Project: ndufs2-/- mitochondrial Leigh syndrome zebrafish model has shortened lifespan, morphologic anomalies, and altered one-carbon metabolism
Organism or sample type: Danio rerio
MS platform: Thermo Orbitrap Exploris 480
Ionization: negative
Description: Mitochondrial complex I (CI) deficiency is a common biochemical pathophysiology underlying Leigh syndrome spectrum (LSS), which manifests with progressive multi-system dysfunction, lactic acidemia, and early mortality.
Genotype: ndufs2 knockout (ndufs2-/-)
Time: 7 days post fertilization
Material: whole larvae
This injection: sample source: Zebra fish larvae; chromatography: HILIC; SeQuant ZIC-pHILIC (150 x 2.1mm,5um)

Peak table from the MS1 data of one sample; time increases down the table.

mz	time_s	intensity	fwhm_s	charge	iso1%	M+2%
897.552	67	9.4e5	19	1	55	-
292.160	67	8.9e5	13	-	-	-
239.093	67	8.8e5	11	-	-	-
764.489	67	8.6e5	20	-	-	-
581.374	67	8.4e5	13	2	73	-
606.883	67	7.7e5	12	-	-	-
309.172	67	6.9e5	47	-	-	-
385.179	67	6.7e5	17	-	-	-
852.484	67	5.9e5	17	-	-	-
269.140	67	5.9e5	16	-	-	-
236.106	67	5.7e5	32	-	-	-
914.587	67	5.5e5	23	-	-	-
452.212	67	5.4e5	12	-	-	-
422.202	67	5.0e5	17	-	-	-
364.217	67	4.9e5	19	-	-	-
92.950	67	4.5e5	22	-	-	-
723.481	67	4.5e5	16	-	-	-
316.123	67	4.4e5	23	-	-	-
905.521	67	4.2e5	13	-	-	-
326.144	67	4.2e5	10	-	-	-
470.223	67	4.0e5	16	-	-	-
97.947	67	4.0e5	16	-	-	-
856.573	67	4.0e5	13	-	-	-
700.531	67	3.9e5	16	-	-	-
98.618	67	2.8e5	13	-	-	-
278.144	68	1.4e6	13	-	-	-
302.144	68	4.7e5	12	-	-	-
148.062	68	3.4e5	10	-	-	-
474.265	68	2.7e5	10	-	-	-
293.177	70	2.0e6	30	-	-	-
297.148	70	1.9e6	11	-	-	-
350.201	70	1.4e6	14	-	-	-
276.128	70	8.3e5	10	-	-	-
324.000	70	5.7e5	12	-	-	-
726.500	70	5.3e5	13	-	-	-
135.020	70	3.5e5	24	-	-	-
204.905	70	3.1e5	11	-	-	-
346.134	71	2.2e6	20	1	18	-
820.516	71	2.0e6	22	1	55	-
794.549	71	1.8e6	24	-	-	-
782.500	71	1.7e6	20	-	-	-
864.579	71	1.4e6	12	-	-	-
820.573	71	1.3e6	9	1	61	-
859.537	71	1.3e6	19	1	46	-
370.170	71	1.2e6	14	-	-	-
758.500	71	1.1e6	13	1	46	-
152.036	71	1.0e6	13	-	-	-
514.294	71	9.7e5	22	-	-	-
594.382	71	9.4e5	14	-	-	-
913.585	71	8.7e5	17	-	-	-
249.052	71	6.3e5	13	-	-	-
394.170	71	5.3e5	13	-	-	-
866.558	71	5.2e5	9	-	-	-
732.484	71	4.9e5	14	-	-	-
850.563	71	4.9e5	20	-	-	-
605.875	71	4.6e5	19	-	-	-
466.228	71	4.3e5	10	-	-	-
221.155	71	3.5e5	29	-	-	-
802.563	71	3.1e5	11	-	-	-
92.838	73	1.8e6	16	-	-	-
837.540	73	1.7e6	27	-	-	-
911.568	73	1.7e6	22	-	-	-
780.484	73	1.7e6	19	1	50	-
362.974	73	1.0e6	14	-	-	-
264.128	73	1.0e6	10	-	-	-
274.113	73	1.0e6	10	-	-	-
627.155	73	9.8e5	13	-	-	-
176.036	73	9.2e5	14	-	-	-
322.003	73	8.2e5	14	-	-	-
442.228	73	5.4e5	21	-	-	-
151.028	73	5.4e5	12	-	-	-
442.192	73	5.2e5	22	-	-	-
637.397	73	4.6e5	27	-	-	-
834.557	73	4.3e5	7	-	-	-
360.186	73	3.8e5	12	-	-	-
828.542	73	3.7e5	13	-	-	-
387.996	73	3.7e5	10	-	-	-
730.505	73	3.6e5	11	-	-	-
92.949	73	3.5e5	16	-	-	-
704.476	73	3.3e5	6	-	-	-
301.628	74	2.1e6	26	2	36	-
348.186	74	1.8e6	17	-	-	-
257.034	74	1.5e6	14	-	-	-
300.620	74	1.3e6	20	2	40	-
361.980	74	1.2e6	16	-	-	-
744.568	74	9.8e5	17	1	40	-
368.131	74	7.5e5	11	-	-	-
862.554	74	6.6e5	7	-	-	-
348.149	74	6.2e5	14	-	-	-
484.277	74	5.5e5	20	-	-	-
796.546	74	5.1e5	30	-	-	-
766.505	74	4.8e5	24	-	-	-
784.516	74	4.5e5	32	-	-	-
298.113	74	3.6e5	9	-	-	-
185.155	74	3.1e5	7	-	-	-
404.176	74	3.0e5	14	-	-	-
346.170	76	1.4e6	17	-	-	-
262.113	76	1.3e6	11	-	-	-
438.197	76	5.0e5	19	-	-	-
183.103	76	4.8e5	14	-	-	-
580.365	76	4.4e5	24	-	-	-
827.595	76	4.0e5	19	-	-	-
325.010	76	3.7e5	13	-	-	-
813.551	76	3.7e5	16	-	-	-
723.499	76	3.6e5	27	-	-	-
237.082	77	1.4e6	6	-	-	-
376.144	77	9.0e5	16	-	-	-
725.998	77	5.9e5	34	-	-	-
724.991	77	5.6e5	24	-	-	-
461.250	77	3.9e5	16	-	-	-
225.008	77	3.8e5	6	-	-	-
253.145	78	9.4e5	11	-	-	-
209.155	78	7.7e5	10	-	-	-
187.135	78	6.3e5	14	-	-	-
462.258	78	5.2e5	10	-	-	-
183.005	78	4.5e5	9	-	-	-
229.145	78	2.5e5	9	-	-	-
315.255	78	2.5e5	11	-	-	-
318.139	80	1.9e6	13	-	-	-
250.113	80	1.5e6	10	-	-	-
334.170	80	1.4e6	14	-	-	-
129.056	80	1.2e6	7	-	-	-
336.186	80	1.1e6	13	-	-	-
501.290	80	9.9e5	24	-	-	-
167.072	80	3.9e5	10	-	-	-
213.150	80	3.9e5	13	-	-	-
257.240	80	3.9e5	16	-	-	-
396.155	80	3.0e5	9	-	-	-
475.266	80	2.6e5	10	-	-	-
565.364	81	8.8e5	10	-	-	-
829.610	81	6.1e5	16	-	-	-
761.584	81	5.3e5	9	-	-	-
102.010	81	3.5e5	10	-	-	-
392.212	81	3.4e5	23	-	-	-
211.135	81	2.5e5	11	-	-	-
388.181	83	2.0e6	16	1	17	-
747.499	83	1.7e6	33	1	47	-
440.212	83	1.6e6	20	1	26	-
703.473	83	7.1e5	36	-	-	-
721.484	83	6.3e5	13	-	-	-
492.347	83	4.5e5	17	-	-	-
414.197	83	3.9e5	27	-	-	-
463.768	83	3.8e5	11	-	-	-
494.872	83	3.1e5	7	-	-	-
173.119	84	1.9e6	7	-	-	-
209.095	84	1.4e6	9	-	-	-
362.129	84	1.0e6	11	-	-	-
93.010	84	9.4e5	216	-	-	-
484.239	84	7.2e5	23	-	-	-
543.301	84	5.1e5	20	-	-	-
482.317	84	4.8e5	9	-	-	-
169.099	84	3.1e5	21	-	-	-
248.097	86	2.2e6	10	-	-	-
294.139	86	1.7e6	10	-	-	-
384.149	86	1.1e6	14	-	-	-
390.196	86	8.4e5	14	-	-	-
322.170	86	7.9e5	9	-	-	-
343.168	86	6.2e5	16	-	-	-
449.250	86	3.4e5	11	-	-	-
143.035	86	3.3e5	23	-	-	-
201.041	86	2.7e5	13	-	-	-
320.155	87	1.5e6	11	-	-	-
360.149	87	1.3e6	30	-	-	-
94.981	87	1.2e6	9	-	-	-
525.254	87	8.9e5	13	-	-	-
271.098	87	7.3e5	10	-	-	-
485.241	87	6.8e5	20	-	-	-
256.623	87	6.5e5	16	-	-	-
556.327	87	5.5e5	11	-	-	-
726.500	87	5.1e5	13	-	-	-
385.153	87	4.7e5	7	-	-	-
462.300	87	4.5e5	22	-	-	-
126.031	87	4.0e5	20	-	-	-
412.181	87	3.9e5	14	-	-	-
315.608	88	1.4e6	14	2	45	-
214.989	88	1.3e6	7	-	-	-
149.001	88	1.3e6	6	-	-	-
239.033	88	8.1e5	7	-	-	-
133.077	88	4.8e5	11	-	-	-
305.216	88	3.7e5	17	-	-	-
292.123	90	1.7e6	17	-	-	-
255.590	90	1.6e6	7	-	-	-
506.326	90	1.2e6	9	-	-	-
222.018	90	1.1e6	7	-	-	-
458.223	90	8.3e5	20	-	-	-
269.104	90	7.7e5	12	-	-	-
295.112	90	7.7e5	11	-	-	-
673.483	90	6.4e5	7	-	-	-
143.072	90	6.4e5	17	-	-	-
378.196	90	6.3e5	10	-	-	-
462.258	90	5.7e5	10	-	-	-
366.196	90	5.7e5	10	-	-	-
476.274	90	4.7e5	23	-	-	-
540.332	90	4.6e5	11	-	-	-
559.296	90	3.9e5	7	-	-	-
704.476	90	3.8e5	10	-	-	-
701.360	91	2.0e6	16	-	-	-
719.468	91	1.9e6	16	1	49	-
364.181	91	1.9e6	10	-	-	-
583.347	91	1.7e6	14	-	-	-
306.139	91	1.6e6	7	1	26	-
159.103	91	1.5e6	10	-	-	-
1063.609	91	1.5e6	11	1	67	-
165.020	91	1.4e6	17	-	-	-
495.748	91	1.4e6	13	-	-	-
508.342	91	1.3e6	20	-	-	-
132.825	91	1.3e6	10	-	-	-
530.303	91	1.3e6	20	-	-	-
654.385	91	1.3e6	14	-	-	-
115.040	91	1.2e6	6	-	-	-
527.270	91	1.1e6	26	-	-	-
256.087	91	1.1e6	10	-	-	-
525.283	91	1.0e6	14	-	-	-
297.135	91	9.0e5	14	-	-	-
386.165	91	8.8e5	9	-	-	-
400.144	91	8.6e5	6	-	-	-
427.181	91	8.0e5	9	-	-	-
577.376	91	7.3e5	4	-	-	-
352.181	91	7.1e5	9	-	-	-
742.390	91	6.7e5	7	-	-	-
526.295	91	6.6e5	24	-	-	-
88.041	91	5.7e5	14	-	-	-
98.967	91	5.6e5	26	-	-	-
263.094	91	5.4e5	7	-	-	-
177.093	91	5.3e5	10	-	-	-
227.130	91	5.1e5	9	-	-	-
269.140	91	4.2e5	10	-	-	-
88.004	91	4.1e5	69	-	-	-
254.607	91	3.8e5	9	-	-	-
170.997	91	3.2e5	23	-	-	-
329.153	91	3.1e5	7	-	-	-
262.096	93	2.2e6	13	2	36	-
234.081	93	1.3e6	9	-	-	-
267.090	93	9.6e5	10	-	-	-
155.072	93	9.4e5	11	-	-	-
262.605	93	8.5e5	9	-	-	-
358.675	93	7.9e5	7	-	-	-
332.118	93	7.5e5	10	-	-	-
325.203	93	6.6e5	13	-	-	-
308.618	93	6.1e5	12	-	-	-
496.275	93	5.9e5	10	-	-	-
185.119	93	5.9e5	19	-	-	-
329.235	93	4.7e5	9	-	-	-
613.304	93	4.4e5	9	-	-	-
655.408	93	4.0e5	10	-	-	-
415.149	93	4.0e5	9	-	-	-
248.581	94	2.1e6	9	-	-	-
328.163	94	2.0e6	9	-	-	-
342.241	94	1.6e6	13	-	-	-
296.120	94	1.4e6	16	2	49	-
531.272	94	1.3e6	13	-	-	-
531.333	94	1.2e6	9	-	-	-
310.634	94	9.9e5	6	-	-	-
226.778	94	9.2e5	11	-	-	-
364.144	94	9.2e5	12	-	-	-
267.587	94	8.0e5	6	-	-	-
500.234	94	4.9e5	10	-	-	-
450.300	94	4.7e5	17	-	-	-
309.626	96	2.0e6	9	2	38	-
185.028	96	1.6e6	6	-	-	-
201.114	96	1.2e6	7	-	-	-
279.615	96	7.1e5	12	-	-	-
395.245	96	4.5e5	14	-	-	-
242.071	97	2.2e6	7	-	-	-
477.251	97	2.2e6	11	1	27	-
437.269	97	2.1e6	7	-	-	-
359.181	97	2.0e6	9	2	25	-
570.285	97	1.9e6	7	-	-	-
175.098	97	1.9e6	6	-	-	-
466.295	97	1.8e6	16	-	-	-
717.355	97	1.8e6	4	-	-	-
213.114	97	1.7e6	7	-	-	-
719.468	97	1.6e6	6	-	-	-
552.332	97	1.5e6	7	-	-	-
627.870	97	1.5e6	6	-	-	-
429.196	97	1.4e6	6	-	-	-
358.174	97	1.4e6	7	-	-	-
483.153	97	1.3e6	4	-	-	-
438.300	97	1.3e6	4	-	-	-
285.127	97	1.2e6	6	-	-	-
254.081	97	1.2e6	4	-	-	-
719.371	97	1.1e6	4	-	-	-
404.176	97	1.1e6	7	-	-	-
456.207	97	9.3e5	20	-	-	-
494.326	97	9.2e5	17	-	-	-
597.306	97	8.0e5	7	-	-	-
205.109	97	6.7e5	6	-	-	-
213.077	97	6.5e5	9	-	-	-
397.188	97	6.4e5	7	-	-	-
201.150	97	5.9e5	9	-	-	-
466.331	97	5.7e5	10	-	-	-
481.238	97	5.7e5	6	-	-	-
149.995	97	5.4e5	17	-	-	-
211.098	97	5.1e5	17	-	-	-
393.242	97	3.8e5	7	-	-	-
157.087	99	2.1e6	7	-	-	-
334.134	99	2.1e6	13	-	-	-
278.108	99	1.9e6	4	-	-	-
207.067	99	1.7e6	6	-	-	-
155.035	99	1.6e6	6	-	-	-
243.172	99	1.5e6	6	-	-	-
476.279	99	1.5e6	9	1	42	-
185.082	99	1.5e6	6	-	-	-
333.113	99	1.3e6	14	-	-	-
189.114	99	1.3e6	7	-	-	-
470.263	99	1.1e6	4	-	-	-
336.161	99	1.1e6	19	-	-	-
522.286	99	1.1e6	9	-	-	-
187.134	99	1.1e6	7	-	-	-
409.237	99	1.1e6	10	-	-	-
199.098	99	1.0e6	6	-	-	-
183.103	99	1.0e6	7	-	-	-
510.285	99	1.0e6	4	-	-	-
215.093	99	9.9e5	11	-	-	-
335.153	99	9.4e5	6	-	-	-
237.125	99	9.1e5	13	-	-	-
250.076	99	8.9e5	11	-	-	-
334.179	99	8.4e5	4	-	-	-
300.194	99	8.3e5	4	-	-	-
308.118	99	8.2e5	6	-	-	-
314.210	99	7.9e5	7	-	-	-
173.082	99	7.5e5	16	-	-	-
199.062	99	6.6e5	6	-	-	-
399.149	99	6.6e5	6	-	-	-
538.317	99	6.1e5	7	-	-	-
329.144	99	6.0e5	6	-	-	-
203.130	99	5.3e5	17	-	-	-
171.067	99	5.3e5	19	-	-	-
217.109	99	3.9e5	9	-	-	-
243.088	99	3.8e5	11	-	-	-
236.094	101	4.3e5	6	-	-	-
519.261	101	3.5e5	9	-	-	-
865.582	101	3.3e5	36	-	-	-
848.567	101	3.2e5	44	-	-	-
580.364	101	2.6e5	6	-	-	-
816.579	101	2.2e5	27	1	52	-
803.586	101	2.2e5	19	-	-	-
829.610	101	1.9e5	62	-	-	-
504.311	101	1.6e5	7	-	-	-
498.327	101	1.3e5	10	-	-	-
277.061	103	9.4e5	16	-	-	-
206.083	103	5.8e5	10	-	-	-
418.327	103	4.5e5	32	-	-	-
447.193	103	4.2e5	11	-	-	-
100.954	103	3.5e5	6	-	-	-
279.058	103	2.6e5	20	-	-	-
454.287	103	2.5e5	6	-	-	-
821.548	103	2.1e5	19	-	-	-
301.105	103	2.0e5	9	-	-	-
228.034	103	2.0e5	6	-	-	-
307.159	103	1.8e5	14	-	-	-
543.295	103	1.7e5	6	-	-	-
773.548	103	1.6e5	13	-	-	-
648.276	103	1.5e5	14	-	-	-
611.382	103	1.5e5	16	-	-	-
790.562	103	1.4e5	19	-	-	-
293.056	103	1.3e5	9	-	-	-
135.046	104	1.3e6	11	1	8	-
257.240	104	1.9e5	11	-	-	-
282.081	104	1.8e5	11	-	-	-
800.567	104	1.5e5	39	-	-	-
765.530	104	1.3e5	23	-	-	-
159.067	109	5.3e5	16	-	-	-
135.020	110	3.3e5	77	-	-	-
285.272	110	2.1e5	24	-	-	-
326.271	111	1.3e5	103	-	-	-
95.025	113	2.4e5	105	-	-	-
465.943	113	1.3e5	33	-	-	-
273.054	114	1.5e6	140	-	-	-
561.273	114	3.9e5	53	1	36	-
305.144	114	1.3e5	36	-	-	-
153.042	114	1.2e5	54	-	-	-
261.135	116	1.7e5	26	-	-	-
257.240	116	1.4e5	7	-	-	-
456.898	119	1.3e5	123	-	-	-
219.067	123	2.0e5	10	-	-	-
484.956	123	1.5e5	27	-	-	-
257.240	123	1.5e5	7	-	-	-
422.937	124	1.3e5	23	-	-	-
135.971	126	2.2e5	19	-	-	-
177.041	126	1.7e5	26	-	-	-
458.895	132	2.0e5	33	-	-	-
257.240	133	1.5e5	20	-	-	-
162.903	136	1.4e5	14	-	-	-
172.098	137	2.2e6	125	1	10	-
112.052	137	2.1e6	198	-	-	-
796.547	137	2.6e5	37	-	-	-
104.036	137	1.3e5	139	-	-	-
125.036	137	1.3e5	73	-	-	-
857.521	140	3.4e5	34	-	-	-
866.558	140	1.9e5	34	1	44	41
885.553	142	1.9e6	57	1	48	13
94.981	142	1.6e6	21	-	-	-
884.540	142	5.9e5	57	-	-	-
909.553	142	4.3e5	59	1	64	-
788.547	142	3.8e5	34	-	-	-
881.521	142	2.7e5	60	-	-	-
766.542	142	2.3e5	56	-	-	-
748.531	142	1.8e5	37	-	-	-
241.145	142	1.8e5	72	-	-	-
